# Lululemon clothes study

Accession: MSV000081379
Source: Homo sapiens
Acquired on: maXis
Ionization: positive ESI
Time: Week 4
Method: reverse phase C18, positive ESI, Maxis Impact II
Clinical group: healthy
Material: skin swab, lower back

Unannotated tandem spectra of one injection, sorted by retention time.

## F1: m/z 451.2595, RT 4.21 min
vs (> 60 %): 449.247
s (25–60 %): 190.106 225.063 351.202 375.092 431.231 433.260
m (5–25 %): 175.148 193.039 197.122 207.009 305.172 433.219 449.191

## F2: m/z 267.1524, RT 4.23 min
vs (> 60 %): 99.039 109.065 125.099 143.101 153.093 163.069 163.123 167.107 182.098 187.109 191.107 195.136 209.112 251.165

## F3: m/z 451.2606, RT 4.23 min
vs (> 60 %): 449.210 449.254
s (25–60 %): 169.131 182.086 190.120 195.095 232.093 309.163 333.164 353.123 391.216 415.124 432.260 439.471

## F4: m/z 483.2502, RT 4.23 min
vs (> 60 %): 483.255
s (25–60 %): 123.045 137.061 189.124 197.076 222.156 247.132 259.133 263.143 267.123 273.071 421.457 449.293 481.246

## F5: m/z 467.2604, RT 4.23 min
vs (> 60 %): 467.267
s (25–60 %): 269.084 351.172 389.227 449.258 465.247
m (5–25 %): 99.043 121.040 218.061 265.138 377.232 392.178 394.170 464.739

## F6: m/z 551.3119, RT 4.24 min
vs (> 60 %): 549.296 551.315
s (25–60 %): 184.072 335.184 549.376
m (5–25 %): 160.039 166.094 218.100 237.151 291.156 323.106 393.229 421.212 435.277

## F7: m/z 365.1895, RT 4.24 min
vs (> 60 %): 365.193
s (25–60 %): 110.066 135.091 149.061 159.086 167.070 221.111 235.094 239.068 254.058 334.084 336.860 363.174 363.220

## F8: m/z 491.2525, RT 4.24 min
vs (> 60 %): 265.140 276.154 284.151 309.172 319.184 335.177 403.144 471.272 473.249 488.322 489.197 489.257 489.274
s (25–60 %): 261.109

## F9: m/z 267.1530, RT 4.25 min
vs (> 60 %): 101.065 119.083 124.098 135.077 137.040 147.122 157.108 167.068 176.107 180.088 221.145 223.137 236.127 249.051

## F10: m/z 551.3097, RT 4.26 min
vs (> 60 %): 549.303
s (25–60 %): 184.075 310.180 333.173
m (5–25 %): 85.065 225.105 245.135 267.151 293.130 335.142 335.181 337.101 435.239 531.328

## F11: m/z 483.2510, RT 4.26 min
vs (> 60 %): 267.159
s (25–60 %): 481.274
m (5–25 %): 91.053 123.048 137.062 158.125 207.055 231.111 265.141 285.161 297.218 374.190 448.315 483.258

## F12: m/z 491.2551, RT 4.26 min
vs (> 60 %): 227.130 471.261
s (25–60 %): 125.096 161.092 163.113 237.019 267.160 271.127 283.158 307.080 335.181 475.265 489.243 489.284

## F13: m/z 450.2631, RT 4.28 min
vs (> 60 %): 245.138 415.233
s (25–60 %): 189.113 227.128
m (5–25 %): 125.096 183.103 228.129 233.081 243.106 246.144 333.162 397.220 416.235 433.256

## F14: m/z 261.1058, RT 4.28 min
vs (> 60 %): 261.108
m (5–25 %): 109.101 113.059 113.097 126.098 127.073 150.135 150.983 153.093 179.074 191.107 245.063 245.141 250.077

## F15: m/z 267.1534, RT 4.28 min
vs (> 60 %): 267.157
m (5–25 %): 109.028 121.064 133.101 167.109 168.149 175.154 203.054 232.135 245.082 249.149 250.159 251.205 263.068

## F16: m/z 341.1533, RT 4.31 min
vs (> 60 %): 155.107 182.068 220.090 249.086 265.111 339.208
s (25–60 %): 91.057 167.104 190.065 215.195 233.147 245.104 295.196 339.246

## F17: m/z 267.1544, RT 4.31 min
vs (> 60 %): 267.155
s (25–60 %): 265.153
m (5–25 %): 117.071 151.147 159.079 165.092 179.175 184.073 193.122 231.139 243.113 248.094 260.192 265.107

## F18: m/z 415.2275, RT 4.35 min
vs (> 60 %): 227.127 415.231
s (25–60 %): 107.084 125.098 189.111 397.234
m (5–25 %): 108.091 125.057 157.068 175.109 228.123 319.682 359.226 381.222

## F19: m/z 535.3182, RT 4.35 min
vs (> 60 %): 533.309 535.321
m (5–25 %): 209.125 233.113 264.180 278.146 309.173 310.169 335.183 335.224 343.127 425.276 519.319 533.780

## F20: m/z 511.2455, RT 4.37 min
vs (> 60 %): 511.251
m (5–25 %): 99.047 113.067 135.075 137.064 183.107 267.115 276.065 415.656 508.299 509.168 509.272 509.290 509.301

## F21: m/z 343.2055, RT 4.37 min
vs (> 60 %): 343.209
m (5–25 %): 155.106 157.120 163.001 183.107 189.056 193.119 211.090 214.063 277.098 306.194 309.202 323.185 325.201

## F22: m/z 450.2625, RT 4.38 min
vs (> 60 %): 99.037 109.067 145.043 164.124 179.100 194.131 201.067 232.099 237.221 296.192 303.087 334.201 420.240 433.252

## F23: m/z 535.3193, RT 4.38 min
vs (> 60 %): 535.322
s (25–60 %): 533.313
m (5–25 %): 177.054 193.122 225.111 226.017 251.126 275.129 338.064 348.141 360.190 439.734 503.198 519.326

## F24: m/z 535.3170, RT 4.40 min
vs (> 60 %): 533.314 535.323
s (25–60 %): 177.052 183.102 274.010 305.178 351.215
m (5–25 %): 185.115 265.075 309.160 343.113 370.199 419.242 437.240

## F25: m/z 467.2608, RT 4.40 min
vs (> 60 %): 465.249 465.283 467.255
s (25–60 %): 99.047 261.035 275.132 275.165 277.143 307.150 365.204 391.191 415.250 425.305 463.028

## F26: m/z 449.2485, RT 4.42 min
vs (> 60 %): 449.254
m (5–25 %): 99.083 121.104 125.103 141.089 152.094 156.111 195.095 247.150 249.153 333.199 335.176 351.213 447.241

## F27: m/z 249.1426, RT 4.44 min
vs (> 60 %): 141.096 155.110 167.040 177.083 186.986 192.097 195.028 200.103 216.090 219.115 229.105 231.090 247.094 247.132

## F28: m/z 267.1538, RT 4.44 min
vs (> 60 %): 267.156
m (5–25 %): 95.084 127.080 137.096 147.122 149.134 160.072 188.966 189.083 206.151 207.130 213.123 219.036 221.157

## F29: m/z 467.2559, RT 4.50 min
vs (> 60 %): 211.100 323.139 465.246
s (25–60 %): 125.093 193.161 208.103 249.110 265.104 266.152 267.164 268.157 343.157 349.257 465.143

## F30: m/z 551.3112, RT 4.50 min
vs (> 60 %): 549.303
s (25–60 %): 140.022 207.100 227.132 279.263 283.090 311.161 315.152 393.190 433.253 435.243 519.299 545.284 551.319

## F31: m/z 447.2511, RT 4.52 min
vs (> 60 %): 133.063 245.137 259.152 447.247
s (25–60 %): 99.043 107.084 123.044 171.102 213.113 227.127 240.222 241.148 412.241 429.250

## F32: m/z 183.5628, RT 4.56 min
vs (> 60 %): 124.989 143.000 161.012 172.057 179.024 181.039 181.060
s (25–60 %): 125.062 145.019 163.023 163.051 167.109 174.967 180.031

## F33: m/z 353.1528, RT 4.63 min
vs (> 60 %): 353.156
m (5–25 %): 107.086 109.065 144.118 149.098 153.080 167.105 171.097 198.135 253.099 268.141 334.205 345.126 351.209

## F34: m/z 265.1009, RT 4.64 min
vs (> 60 %): 265.104
m (5–25 %): 99.055 113.057 149.051 190.062 196.094 213.125 223.137 257.117 263.077 263.158
w (≤ 5 %): 194.075 228.776 249.126

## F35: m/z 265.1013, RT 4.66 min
vs (> 60 %): 265.105
m (5–25 %): 83.047 139.080 141.048 141.096 200.001 216.007 223.115 249.079 256.128
w (≤ 5 %): 211.078 249.123 250.086 257.110

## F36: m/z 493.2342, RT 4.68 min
vs (> 60 %): 249.107 305.135 491.301
s (25–60 %): 125.096 171.095 189.102 247.169 249.152 265.102 319.092 375.231 476.216 477.312 490.258

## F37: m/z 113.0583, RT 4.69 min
vs (> 60 %): 113.061

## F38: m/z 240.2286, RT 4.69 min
vs (> 60 %): 240.232
s (25–60 %): 141.086 185.085 192.108
m (5–25 %): 95.084 101.099 127.118 205.120 211.081 218.120 221.128 223.101 225.114 236.118

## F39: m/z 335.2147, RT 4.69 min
vs (> 60 %): 335.217
m (5–25 %): 97.102 119.085 122.026 145.103 173.041 218.114 222.133 236.133 268.099 312.678 317.213 327.654 333.201

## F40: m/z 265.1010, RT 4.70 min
vs (> 60 %): 265.105
m (5–25 %): 111.081 119.087 121.025 124.038 136.065 143.150 156.056 163.082 183.101 187.117 249.092 249.138 263.120

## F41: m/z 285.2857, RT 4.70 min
vs (> 60 %): 113.060 240.233
m (5–25 %): 86.095 129.045 139.081 141.096 179.140 203.177 207.147 229.084 239.034 241.102 241.235 256.163

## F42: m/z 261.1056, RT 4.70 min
vs (> 60 %): 261.110
s (25–60 %): 113.061
m (5–25 %): 81.072 117.092 119.090 123.126 165.126 175.109 177.094 199.138 228.169 237.108 250.149 254.115

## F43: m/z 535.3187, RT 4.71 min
vs (> 60 %): 535.325
s (25–60 %): 518.321 533.299
m (5–25 %): 104.107 177.057 184.074 251.101 336.199 419.241 515.291 519.265 519.326 533.239 533.735

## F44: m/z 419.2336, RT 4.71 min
vs (> 60 %): 95.086 96.026 100.088 127.114 220.063 251.070 251.098 291.108 310.141 338.675 361.222 376.130 383.146 417.255

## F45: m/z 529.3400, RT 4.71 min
vs (> 60 %): 527.318 527.784
s (25–60 %): 143.107 169.080 185.077 189.067 211.174 217.147 256.125 279.164 339.684 345.186 355.204 432.328

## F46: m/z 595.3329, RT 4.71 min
vs (> 60 %): 227.060 584.310 593.327
s (25–60 %): 123.036 172.102 223.078 229.085 285.141 299.140 347.179 352.207 379.191 549.310 549.380

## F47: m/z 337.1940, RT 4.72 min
vs (> 60 %): 337.198
s (25–60 %): 121.106 125.094 141.091 150.061 179.076 195.136 224.127 225.126 301.200 318.118 328.123 335.186 335.216

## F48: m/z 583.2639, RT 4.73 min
vs (> 60 %): 581.299 583.270
s (25–60 %): 335.218 580.320
m (5–25 %): 119.083 166.089 193.089 209.063 227.129 254.134 338.114 339.148 549.781 580.273

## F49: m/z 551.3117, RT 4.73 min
vs (> 60 %): 549.309 551.317
s (25–60 %): 123.042 549.266
m (5–25 %): 96.051 105.033 154.092 211.173 251.122 310.167 428.226 435.177 505.317 511.253

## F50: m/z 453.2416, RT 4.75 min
vs (> 60 %): 453.246
s (25–60 %): 451.269
m (5–25 %): 95.107 123.051 133.101 163.074 166.053 191.115 203.128 282.156 335.294 421.228 426.188 451.230

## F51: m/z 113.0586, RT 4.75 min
vs (> 60 %): 113.058
m (5–25 %): 111.436

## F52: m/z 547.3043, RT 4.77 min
vs (> 60 %): 125.096 189.114 213.113 227.130 231.124 245.141 355.211 359.208 387.197 387.236 511.291
s (25–60 %): 341.194 342.198 401.217

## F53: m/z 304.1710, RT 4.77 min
vs (> 60 %): 113.060
m (5–25 %): 95.043 108.090 114.064 115.070 153.100 239.180 268.203 269.159 276.107 278.126 282.143 286.137 291.172

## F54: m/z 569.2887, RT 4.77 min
vs (> 60 %): 569.294
s (25–60 %): 567.309
m (5–25 %): 97.069 175.148 207.138 251.127 321.165 381.184 393.190 395.202 409.185 480.877 551.323 566.391

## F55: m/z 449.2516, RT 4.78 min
vs (> 60 %): 431.250 447.242
s (25–60 %): 95.088 232.087 247.119 250.067 326.091 330.103 351.163 354.018 356.653 418.192 439.220 442.281

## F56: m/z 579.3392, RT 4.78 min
vs (> 60 %): 167.068 261.114 384.175 395.193 421.257 437.247 463.261 577.329
s (25–60 %): 170.104 191.104 195.031 305.191 334.160 519.271

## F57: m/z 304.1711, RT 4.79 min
vs (> 60 %): 113.060
s (25–60 %): 114.064 165.072
m (5–25 %): 83.045 161.031 161.092 179.036 207.144 242.235 245.066 262.210 275.132 285.128 287.149

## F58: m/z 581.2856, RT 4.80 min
vs (> 60 %): 579.347
s (25–60 %): 163.071 169.082 275.158 311.155 335.239 351.209 353.179 373.189 393.212 414.146 493.338 528.104 543.361

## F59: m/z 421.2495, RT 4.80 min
vs (> 60 %): 419.235
s (25–60 %): 111.067 203.127 235.134 239.148 250.140 281.083 290.242 318.182 334.186 375.293 380.127 405.198 419.267

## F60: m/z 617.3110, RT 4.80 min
vs (> 60 %): 227.130 397.229 411.201 615.292 615.345
s (25–60 %): 197.122 345.173 377.195 387.285 391.202 445.247 474.193 581.291 600.320

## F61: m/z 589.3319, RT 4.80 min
vs (> 60 %): 125.094 152.079 219.110 227.127 232.126 243.119 281.113 290.109 307.199 325.175 571.321 587.329 587.364 589.334

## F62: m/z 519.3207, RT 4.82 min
vs (> 60 %): 95.086 107.094 127.082 209.153 267.161 270.144 275.119 277.186 361.199 363.219 465.295 517.258 517.308 517.315

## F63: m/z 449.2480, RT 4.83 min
vs (> 60 %): 150.130 268.135 403.234 431.255 447.267
s (25–60 %): 107.084 163.110 238.114 243.119 259.162 277.164 277.204 334.688 371.180

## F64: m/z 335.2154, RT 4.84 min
vs (> 60 %): 335.218
m (5–25 %): 112.089 181.080 227.057 230.089 245.225 253.093 263.074 271.116 288.233 304.165 314.159 319.179 333.211

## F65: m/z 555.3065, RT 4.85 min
vs (> 60 %): 555.313
s (25–60 %): 553.294 553.336
m (5–25 %): 227.128 245.140 337.199 355.191 360.234 368.208 380.258 493.266 497.281 537.325 539.378

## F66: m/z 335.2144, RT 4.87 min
vs (> 60 %): 335.215
s (25–60 %): 223.093 319.211 333.169 333.203
m (5–25 %): 107.069 172.120 211.069 241.154 260.227 263.078 275.109 307.076 308.145

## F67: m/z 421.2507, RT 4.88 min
vs (> 60 %): 419.246
s (25–60 %): 149.105 161.023 181.080 197.122 218.096 239.166 243.174 255.099 361.159 366.689 378.002 382.701 419.201

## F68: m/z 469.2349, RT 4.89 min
vs (> 60 %): 469.240
s (25–60 %): 467.258
m (5–25 %): 147.115 155.108 206.102 215.141 225.112 241.080 259.079 259.154 267.124 299.085 436.246 467.179

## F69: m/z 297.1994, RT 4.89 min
vs (> 60 %): 123.119 131.089 139.110 149.132 224.101 233.162 233.235 241.111 253.125 253.173 261.210 275.083 278.140 279.230

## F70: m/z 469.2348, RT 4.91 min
vs (> 60 %): 467.264
s (25–60 %): 99.046 143.071 299.144 302.131 429.249 443.258 452.250 460.243
m (5–25 %): 179.138 253.163 268.027 290.127 330.168

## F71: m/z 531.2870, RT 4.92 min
vs (> 60 %): 277.142 278.146
s (25–60 %): 141.101 157.088 181.046 195.106 251.133 308.691 326.218 417.223 437.170 529.290 529.301 529.354

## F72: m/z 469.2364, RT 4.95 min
vs (> 60 %): 469.241
s (25–60 %): 223.149 277.141 467.217
m (5–25 %): 93.065 139.064 171.160 175.109 265.140 274.135 280.183 334.109 403.136 467.264

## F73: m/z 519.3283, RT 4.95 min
vs (> 60 %): 519.328
s (25–60 %): 517.312
m (5–25 %): 95.088 152.077 183.099 193.053 280.196 319.184 353.306 355.225 401.231 474.189 517.221 517.271

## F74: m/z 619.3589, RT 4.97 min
vs (> 60 %): 197.126 217.145 253.141 299.144 377.241 419.230 583.346 584.358 601.342 617.333
s (25–60 %): 85.032 308.198 355.197 376.103

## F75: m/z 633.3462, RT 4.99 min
vs (> 60 %): 227.127
s (25–60 %): 245.135 397.221 415.232 445.242 569.333
m (5–25 %): 171.100 210.124 229.144 369.216 419.225 427.237 570.342 631.348

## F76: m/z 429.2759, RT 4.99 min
vs (> 60 %): 429.279
s (25–60 %): 133.071 212.080 411.209
m (5–25 %): 111.039 143.104 161.094 189.086 189.117 201.144 301.165 306.124 347.164 349.104

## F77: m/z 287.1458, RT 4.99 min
vs (> 60 %): 113.059
s (25–60 %): 127.111
m (5–25 %): 93.067 107.086 114.069 126.092 129.086 133.092 179.108 182.079 185.039 268.122 268.201 271.048

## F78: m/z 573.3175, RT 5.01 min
vs (> 60 %): 171.101 191.063 234.084 247.131 281.190 295.189 369.234 375.211 385.218 398.177 413.214 555.314 556.316 557.287

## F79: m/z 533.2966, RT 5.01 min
vs (> 60 %): 121.102 249.144 531.320
s (25–60 %): 141.093 157.098 189.115 278.189 291.121 301.182 307.145 336.148 345.211 346.659 520.920

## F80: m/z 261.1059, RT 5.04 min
vs (> 60 %): 261.109
m (5–25 %): 93.069 101.049 113.063 140.111 149.095 193.055 219.027 225.152 227.120 239.123 243.196 244.216 245.178

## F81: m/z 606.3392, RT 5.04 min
vs (> 60 %): 227.129 383.206 571.315
s (25–60 %): 125.094 171.101 213.111 398.235 401.219 402.215 415.238 553.299 572.315 604.354
m (5–25 %): 245.075

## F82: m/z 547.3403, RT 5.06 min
vs (> 60 %): 189.115 229.138 245.137 359.239 369.218 545.296 545.343
s (25–60 %): 135.126 217.138 361.722 371.238 375.219 513.327 529.329

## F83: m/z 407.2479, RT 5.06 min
vs (> 60 %): 407.250
s (25–60 %): 389.240
m (5–25 %): 121.047 145.031 151.069 167.107 189.091 222.106 223.098 237.092 292.158 397.222 405.196 405.233

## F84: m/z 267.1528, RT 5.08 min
vs (> 60 %): 123.116 149.093 173.010 208.100 208.986 209.162 230.988 231.057 232.929 233.105 237.133 251.192 251.231 265.105

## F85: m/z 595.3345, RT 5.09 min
vs (> 60 %): 239.093 261.162 593.294 593.336
s (25–60 %): 171.077 177.060 191.110 243.039 277.214 362.177 407.245 506.277 577.298 586.600

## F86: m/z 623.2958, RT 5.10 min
vs (> 60 %): 623.304
m (5–25 %): 209.077 227.090 251.122 277.194 337.237 437.223 621.318 621.364 621.407
w (≤ 5 %): 173.094 385.223 419.245 435.196

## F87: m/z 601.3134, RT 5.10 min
vs (> 60 %): 227.128 583.310 584.317
s (25–60 %): 190.117 397.220 413.216 415.231 599.255
m (5–25 %): 171.102 414.218 445.289 585.324 599.340 599.375

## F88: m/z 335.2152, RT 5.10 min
vs (> 60 %): 335.220
s (25–60 %): 110.097 127.069 135.098 135.119 160.120 167.110 209.090 263.078 273.220 283.007 291.257 317.132 333.662

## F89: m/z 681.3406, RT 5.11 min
vs (> 60 %): 163.112 184.076 191.011 241.083 249.149 394.238 397.213 628.833 679.315 679.354 679.372 679.386 679.406 679.418

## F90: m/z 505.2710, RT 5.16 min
vs (> 60 %): 505.274
s (25–60 %): 317.169 503.306
m (5–25 %): 209.115 245.147 277.164 282.142 284.113 318.178 384.690 406.220 419.235 459.132 487.186

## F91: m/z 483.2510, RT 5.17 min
vs (> 60 %): 483.258
m (5–25 %): 126.056 149.071 157.100 189.130 295.157 297.139 371.230 396.201 431.702 451.280 465.155 467.272 481.237
